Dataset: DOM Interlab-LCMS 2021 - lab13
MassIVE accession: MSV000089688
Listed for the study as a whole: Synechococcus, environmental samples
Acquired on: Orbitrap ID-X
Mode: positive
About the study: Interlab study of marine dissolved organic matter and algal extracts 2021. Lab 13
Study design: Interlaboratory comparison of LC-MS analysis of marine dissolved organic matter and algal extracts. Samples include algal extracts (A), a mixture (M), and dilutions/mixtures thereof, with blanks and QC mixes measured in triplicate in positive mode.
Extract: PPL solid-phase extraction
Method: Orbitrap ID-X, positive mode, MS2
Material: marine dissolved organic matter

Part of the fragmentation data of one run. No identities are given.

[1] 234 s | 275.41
85.11 14
86.18 15
144.21 4
162.24 13
173.54 7
212.15 7
214.32 8
229.36 23
242.34 8
257.38 100
275.38 7
275.41 60
275.45 8

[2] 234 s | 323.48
69.10 4
99.14 7
127.16 5
173.54 10
206.32 8
261.38 8
277.39 9
278.38 6
291.39 13
291.42 10
305.41 17
305.45 9
306.40 11
306.44 11
323.44 81
323.48 100
323.52 24
323.56 24

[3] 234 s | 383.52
146.85 5
291.39 9
305.42 11
319.41 15
331.45 9
333.44 10
349.47 12
351.47 62
352.47 11
365.50 24
365.53 9
366.48 19
367.47 8
367.50 9
383.53 100
383.56 41
383.60 11
383.71 18

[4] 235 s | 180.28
81.15 8
95.18 9
108.19 16
114.08 23
117.09 13
120.20 100
121.20 44
122.18 12
122.21 87
124.20 8
132.11 7
136.21 13
140.13 12
140.21 7
149.23 7
154.24 53
164.27 96
173.54 15

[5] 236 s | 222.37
58.12 13
59.11 44
91.14 10
112.08 7
117.17 70
119.17 12
120.20 55
121.20 81
162.25 16
163.20 6
176.28 10
181.28 15
190.27 18
204.30 24
222.32 16
222.33 100
222.37 61
222.41 41

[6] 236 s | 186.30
55.11 9
81.15 8
82.15 8
85.04 8
98.16 7
110.17 100
112.19 19
126.18 10
126.25 7
127.19 44
142.23 15
154.28 7
168.18 5
186.28 7
186.30 36
186.31 13
186.33 18
186.41 7

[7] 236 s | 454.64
84.13 13
99.14 9
126.18 75
127.17 24
138.19 41
144.21 23
155.19 8
159.22 5
168.23 20
186.26 47
187.25 29
204.29 100
205.29 6
236.35 32
419.55 5
422.58 9
437.58 6
454.66 6

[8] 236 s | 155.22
55.07 9
55.11 9
67.12 14
73.01 18
79.13 12
81.15 36
83.13 23
91.04 15
95.14 8
109.17 20
111.15 50
114.08 23
114.20 100
127.20 9
129.18 10
137.20 12
155.22 32
155.31 9

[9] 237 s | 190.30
81.15 29
106.07 5
109.17 40
111.15 24
120.20 32
121.15 4
127.20 16
137.20 87
149.17 31
155.22 34
162.22 100
167.15 5
173.25 90
173.54 6
190.24 37
190.27 5
190.29 11
190.31 21

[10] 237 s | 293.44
123.20 5
136.21 6
173.54 5
179.28 12
185.23 4
203.36 4
206.32 13
229.26 10
231.38 10
233.36 5
247.39 7
249.41 5
275.37 5
275.41 17
276.40 4
293.40 12
293.44 100
293.48 9

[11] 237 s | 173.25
55.07 8
55.11 6
67.12 11
71.12 7
79.13 14
81.15 87
83.13 8
85.11 7
85.15 10
91.14 6
93.16 6
109.17 100
111.15 35
127.20 24
137.20 87
155.22 22
173.25 11
173.27 5

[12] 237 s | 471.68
126.18 40
127.16 18
138.19 23
144.21 15
168.23 15
173.54 12
180.28 19
186.26 48
187.25 21
197.24 14
204.29 100
236.35 63
391.49 13
419.51 15
422.58 18
437.54 22
437.58 16
455.57 14

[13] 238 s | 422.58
98.16 26
99.14 31
126.18 89
127.16 65
138.19 100
144.21 59
155.19 28
159.22 24
168.23 34
173.54 36
186.26 79
187.25 82
204.29 74
405.53 34
405.57 23
422.57 39
422.60 50
422.64 54

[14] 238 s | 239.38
89.15 10
105.14 3
108.15 11
111.17 4
122.18 6
124.23 7
136.17 6
153.22 20
177.28 7
179.30 6
195.31 6
203.32 4
221.31 4
221.35 6
239.34 20
239.38 100
239.41 6
239.42 5

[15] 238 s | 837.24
101.68 6
111.15 7
115.29 5
116.27 6
118.02 6
122.88 7
132.29 7
134.28 6
172.19 7
173.26 18
173.54 100
185.73 7
308.20 8
330.72 8
442.60 9
483.92 9
564.06 9
663.19 9

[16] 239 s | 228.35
74.10 4
80.13 10
93.16 7
95.18 21
119.20 11
122.22 100
133.23 7
136.25 15
150.24 14
154.24 5
154.28 11
182.30 68
210.36 9
228.33 6
228.35 51
228.39 38
228.42 5

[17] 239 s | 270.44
95.18 7
173.54 13
182.30 7
196.33 28
210.36 12
224.39 7
229.33 8
252.41 10
253.36 9
256.28 27
270.31 10
270.36 8
270.38 7
270.40 19
270.42 27
270.44 100
270.47 11
270.55 9

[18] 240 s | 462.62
89.15 40
133.22 31
283.46 100
284.46 11
363.47 16
381.49 10
409.52 25
409.55 10
427.55 12
427.58 12
444.58 10
444.62 17
445.57 16
445.60 13
462.61 16
462.64 50
462.67 19
462.71 9

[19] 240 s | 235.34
130.19 27
132.18 20
143.26 5
157.23 19
158.22 62
175.26 100
199.38 4
217.31 9
218.30 7
235.34 34
235.38 11
235.39 5

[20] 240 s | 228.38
74.10 5
80.13 8
93.16 7
95.18 19
108.19 5
119.20 10
122.22 100
133.23 7
136.25 14
150.24 12
154.24 6
154.28 11
182.30 65
210.36 9
228.33 6
228.35 51
228.39 40

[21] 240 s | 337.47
161.27 8
173.54 2
243.35 2
247.39 8
251.19 1
261.38 7
263.36 2
275.41 9
277.39 3
293.44 2
305.42 13
319.45 10
319.48 2
320.43 4
337.31 1
337.47 100
337.51 23
337.55 7

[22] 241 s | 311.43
124.20 97
127.16 6
135.18 9
138.19 14
161.26 23
173.55 9
193.29 8
209.32 13
235.34 51
237.35 8
265.38 17
279.37 30
293.40 16
293.44 15
294.42 9
311.43 74
311.47 100
311.51 27

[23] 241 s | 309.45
59.11 24
97.12 5
127.16 9
192.29 12
231.34 7
233.33 7
246.36 9
249.37 6
263.40 7
264.38 7
273.39 10
277.39 18
291.39 9
291.42 33
292.41 24
309.41 13
309.45 100
309.49 47

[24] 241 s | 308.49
123.20 4
173.54 6
192.29 5
231.34 4
245.28 3
276.38 6
277.39 6
290.43 4
290.46 4
291.39 5
291.42 16
292.41 8
308.38 2
308.42 8
308.44 6
308.45 21
308.49 100
308.53 13

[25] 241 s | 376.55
163.20 3
163.24 3
173.55 6
249.32 3
313.40 3
317.43 3
323.40 3
323.43 4
331.46 3
335.49 3
341.42 4
341.46 4
359.48 5
359.52 3
376.47 4
376.52 12
376.55 100
376.58 29

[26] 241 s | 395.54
83.13 11
101.16 16
146.85 10
173.54 13
227.33 11
243.34 12
332.44 16
350.47 14
363.48 24
377.51 32
378.50 22
378.53 12
379.52 19
395.46 39
395.50 13
395.54 87
395.58 100
395.61 35

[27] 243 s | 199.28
71.12 8
74.17 4
79.13 2
93.16 3
99.14 25
105.14 6
115.09 3
135.21 6
139.21 3
142.21 5
163.24 5
170.23 51
181.26 4
181.27 4
199.28 100
199.38 2

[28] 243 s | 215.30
55.07 25
79.13 43
81.15 62
91.14 15
93.16 22
95.18 24
105.17 20
107.16 13
109.17 44
119.20 15
123.20 34
137.20 39
137.23 20
151.23 100
169.25 100
179.25 36
197.28 24
215.24 4

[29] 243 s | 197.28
55.07 37
79.13 30
81.11 6
81.15 23
91.14 14
95.14 18
95.18 18
105.17 27
107.16 21
109.17 39
123.20 46
133.20 21
133.23 12
137.20 70
151.23 100
169.25 43
179.25 34
179.28 15

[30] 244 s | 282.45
130.22 5
131.18 9
149.21 4
173.54 4
176.28 6
204.30 10
208.34 6
220.31 7
222.37 4
236.36 6
241.36 7
264.38 30
264.42 8
282.41 40
282.45 100
282.49 33

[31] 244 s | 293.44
127.16 3
149.17 2
162.25 4
173.54 3
206.32 4
215.33 7
233.36 5
235.38 4
243.35 10
247.39 4
252.37 3
261.38 8
275.37 4
275.41 19
276.40 6
293.40 9
293.44 100
293.48 49

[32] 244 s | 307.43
71.12 15
81.11 5
113.17 38
115.15 28
173.54 9
233.32 9
245.34 16
247.35 9
257.35 12
262.37 7
275.38 43
289.40 16
289.44 9
290.39 7
290.43 8
307.43 100
307.47 83
307.51 18

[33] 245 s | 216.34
71.12 15
99.14 100
105.14 9
124.20 4
135.21 11
152.23 6
156.26 5
163.24 20
170.26 6
173.54 5
181.27 40
198.29 8
199.29 17
216.24 9
216.32 22
216.34 6
216.35 9

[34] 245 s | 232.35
59.11 10
79.13 4
101.16 20
106.07 6
123.20 5
137.20 7
151.23 21
165.25 4
169.25 32
172.28 4
179.25 8
197.28 19
215.30 5
232.29 4
232.33 5
232.34 4
232.36 59
232.40 100

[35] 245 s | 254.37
59.11 21
103.14 13
117.17 100
179.27 5
198.28 16
254.35 5
254.39 13
254.43 25
254.46 4

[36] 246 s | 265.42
72.15 27
177.28 4
178.29 4
219.37 42
247.35 4
247.39 76
248.37 3
265.38 13
265.42 100

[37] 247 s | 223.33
88.13 33
94.16 49
102.16 26
113.14 45
114.08 47
118.18 57
120.16 27
136.21 100
142.10 26
146.20 66
160.13 10
163.25 13
164.23 15
174.23 40
205.34 11
206.29 26
223.33 26
223.37 40

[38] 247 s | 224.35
58.12 12
79.13 13
91.14 11
93.16 48
114.08 91
121.18 20
132.11 19
136.21 10
142.10 43
160.13 18
165.22 31
178.30 10
206.32 16
224.28 14
224.31 33
224.35 100
224.39 49
224.42 25

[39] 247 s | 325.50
93.13 5
124.20 15
136.21 100
153.25 68
155.22 20
169.22 10
190.31 11
218.33 23
250.39 17
259.34 12
278.41 49
280.40 11
307.43 14
307.47 11
308.42 17
325.46 35
325.50 52
325.54 24

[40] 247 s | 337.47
69.10 20
87.13 28
89.11 18
147.21 45
173.55 39
194.30 39
236.35 27
275.37 22
276.40 31
279.41 23
289.40 24
299.41 52
304.42 23
307.43 100
321.43 24
321.46 86
322.41 30
322.45 49

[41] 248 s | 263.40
173.54 7
177.28 3
202.31 8
203.28 4
203.32 3
217.35 17
230.33 8
231.34 5
245.30 7
245.33 3
245.37 76
246.36 4
263.36 15
263.40 100
263.44 8

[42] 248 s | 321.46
146.85 2
146.86 2
173.54 3
229.32 4
261.38 4
271.38 4
275.41 4
276.40 3
277.43 4
280.40 3
289.40 8
303.43 26
304.42 6
321.43 8
321.46 100
321.50 39
321.54 7
321.57 3

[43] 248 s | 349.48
123.17 5
169.26 7
173.54 21
195.27 9
275.32 8
303.44 7
304.42 8
309.45 11
317.43 7
331.46 17
331.49 12
331.52 9
332.44 7
332.48 9
349.49 93
349.52 100
349.56 33
349.59 8

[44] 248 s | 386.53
129.18 23
153.21 22
173.54 33
173.55 25
219.32 22
261.33 23
275.36 22
289.39 39
307.39 44
307.42 42
317.42 22
325.41 53
335.41 30
335.44 70
353.44 67
353.47 100
371.46 25
371.50 22

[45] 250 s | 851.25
126.00 9
133.22 9
137.51 9
138.19 11
144.21 11
169.22 10
173.54 100
173.55 32
187.29 48
216.77 11
238.96 9
253.37 12
330.49 20
347.46 11
428.25 12
633.93 11
814.85 14
851.25 18

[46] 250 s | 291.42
173.54 7
174.23 12
229.36 4
231.30 4
231.34 10
232.30 12
245.37 5
247.39 4
250.33 5
259.33 15
259.36 13
273.39 13
273.43 10
274.38 5
291.39 93
291.42 100
291.46 47
291.50 7

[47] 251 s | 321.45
173.55 2
229.32 3
245.37 6
247.35 2
259.40 3
261.38 3
271.38 3
275.41 4
277.43 5
280.40 3
289.40 11
303.43 21
304.42 3
321.46 100
321.50 17
321.54 3

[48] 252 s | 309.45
59.11 17
113.15 4
141.19 9
228.29 9
231.34 13
233.33 8
259.33 8
273.36 8
274.34 5
277.39 8
291.39 27
291.42 24
292.37 18
292.41 18
309.42 22
309.45 100
309.49 44
309.53 13

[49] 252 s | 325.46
115.15 5
136.21 11
159.22 10
176.27 18
205.30 12
220.31 8
237.30 15
238.29 14
255.33 28
266.40 8
293.40 12
293.44 20
307.43 17
308.42 18
308.45 8
325.46 49
325.50 100
325.54 14

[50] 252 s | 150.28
91.14 100
119.20 22
150.28 13

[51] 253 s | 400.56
99.14 11
111.15 10
127.16 10
155.19 18
164.31 8
169.22 49
187.25 20
273.38 9
301.41 9
319.43 15
347.46 15
365.45 13
365.49 27
383.48 11
383.51 13
384.51 9
400.55 13
400.61 100

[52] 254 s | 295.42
84.13 18
102.16 12
120.20 75
149.18 3
166.25 47
177.28 17
217.31 11
221.31 45
232.33 13
235.34 24
251.39 16
263.36 10
277.39 20
278.38 13
295.37 3
295.42 100
295.46 73
295.50 19

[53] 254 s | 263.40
173.54 4
202.31 6
203.28 5
203.32 15
217.35 15
218.33 3
230.33 6
231.31 3
231.34 38
245.33 4
245.37 58
246.36 4
263.36 17
263.40 100
263.44 4
263.44 4

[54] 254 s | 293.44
69.14 5
73.14 7
130.21 4
139.18 3
149.18 8
191.27 3
215.33 7
231.34 8
233.36 6
243.35 15
248.37 5
261.38 10
275.38 7
275.41 23
276.40 7
293.40 14
293.44 100
293.48 11

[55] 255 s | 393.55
112.19 11
126.18 24
127.17 4
138.19 90
144.21 21
150.18 6
168.23 27
173.54 14
176.27 24
186.26 12
333.55 20
375.49 11
375.53 15
376.52 14
393.52 29
393.56 63
393.60 48
393.63 100

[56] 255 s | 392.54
126.18 20
138.19 74
144.21 20
149.17 42
150.18 23
168.23 20
173.54 25
176.27 26
186.26 14
297.39 8
351.50 11
361.52 10
375.49 18
375.53 21
392.53 23
392.56 55
392.60 100
392.63 21

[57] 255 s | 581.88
83.19 4
100.35 4
120.79 4
126.18 5
145.82 4
147.33 5
162.21 5
167.25 6
170.25 6
173.54 26
173.55 23
188.28 5
198.16 5
251.35 6
464.73 10
581.82 7
581.84 8
581.88 100

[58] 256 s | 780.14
142.23 9
147.73 8
157.93 8
173.53 14
173.54 100
173.55 20
174.51 8
186.26 10
187.29 22
273.08 10
309.63 9
316.46 15
320.02 11
359.82 11
462.16 10
562.83 14
666.56 12
780.14 21

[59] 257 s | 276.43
123.20 13
149.17 44
173.54 15
188.24 12
201.25 35
202.29 12
205.30 10
219.27 100
219.33 19
220.32 11
229.32 13
233.36 15
247.35 45
247.39 11
248.34 13
261.38 56
261.42 12
262.37 23

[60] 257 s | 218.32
56.11 7
87.13 6
98.16 8
115.09 5
123.20 4
158.24 100
177.15 8
183.28 6
218.33 14
218.37 38

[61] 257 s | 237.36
87.13 8
91.14 18
105.17 8
173.54 13
177.28 57
191.31 7
195.24 9
205.30 8
219.33 15
219.37 10
220.28 27
220.31 8
223.27 8
237.32 11
237.36 100
237.38 11
237.39 41
237.43 10

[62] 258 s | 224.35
60.10 54
62.12 82
81.15 21
85.04 95
103.07 14
118.10 33
137.20 100
144.14 51
152.29 14
162.13 16
162.17 41
166.25 22
173.54 16
180.26 22
185.26 17
194.24 26
208.30 86
209.29 15

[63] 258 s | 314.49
87.13 32
89.15 64
103.14 100
131.20 19
133.22 33
147.21 10
149.21 12
175.27 13
177.29 14
226.37 12
240.40 33
251.40 15
269.43 9
279.42 9
297.45 54
314.49 17
314.51 54

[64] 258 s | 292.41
186.28 6
214.30 16
218.27 2
231.32 8
232.33 3
232.36 3
242.32 7
242.38 4
246.36 20
251.30 2
260.39 4
274.38 42
274.42 3
275.41 4
292.41 59
292.44 65
292.48 100
292.52 3

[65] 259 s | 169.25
55.07 7
67.12 7
71.12 17
79.13 9
81.15 38
83.13 6
85.15 14
95.14 8
95.18 8
99.14 22
109.17 42
111.15 5
123.20 22
127.20 100
141.23 23
151.22 26
169.22 4
169.25 69

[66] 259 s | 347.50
173.54 5
242.34 6
255.37 8
287.42 5
313.40 5
315.45 100
316.45 16
347.47 7
347.50 78
347.54 9
347.58 8

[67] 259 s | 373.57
81.11 4
84.16 4
86.18 8
129.23 7
173.54 5
186.28 6
227.36 18
271.40 15
293.39 5
314.49 8
321.42 5
339.44 9
357.47 6
358.53 5
373.51 7
373.54 9
373.57 100
373.65 4

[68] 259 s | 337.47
69.10 15
231.33 20
235.38 24
261.38 24
262.37 25
280.40 25
280.43 22
289.41 25
294.42 24
303.43 24
305.40 19
307.43 63
308.42 23
321.46 100
322.41 21
322.45 72
323.45 27

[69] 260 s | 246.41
60.14 7
84.13 5
85.11 100
99.14 13
101.16 5
126.18 4
130.22 5
187.28 15
246.36 5
246.38 6
246.39 44
246.41 41
246.43 21

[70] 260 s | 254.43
137.20 34
150.24 100
164.27 99
179.25 47
182.30 67
182.33 37
192.29 45
196.29 44
196.33 83
210.36 38
224.31 41
224.35 41
238.34 67
238.38 67
238.42 53
239.33 58

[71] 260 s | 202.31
83.13 11
86.15 13
98.16 9
110.17 52
111.15 9
128.20 14
129.20 9
152.22 14
156.24 35
170.25 10
170.29 7
174.26 100
202.23 7
202.29 48
202.31 15
202.32 22
202.36 9

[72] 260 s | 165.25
67.12 14
81.15 9
91.14 13
95.14 11
95.18 8
105.17 8
109.21 13
119.20 19
123.20 9
124.14 8
137.23 30
147.23 11
150.17 22
165.21 100
165.25 24
165.27 11
165.29 12
165.30 10

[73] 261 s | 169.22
55.07 7
67.12 6
71.12 19
79.13 6
81.15 33
85.15 18
95.14 9
95.18 7
98.13 7
99.14 22
109.17 35
123.20 24
127.20 100
141.19 10
141.23 28
151.22 26
169.22 9
169.25 81

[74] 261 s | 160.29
55.07 9
55.11 100
57.13 14
69.14 8
72.12 8
79.13 21
81.15 9
83.17 46
86.15 9
97.20 57
100.21 7
107.19 15
125.22 48
142.26 15
143.25 9
146.85 7
160.23 22
160.27 16
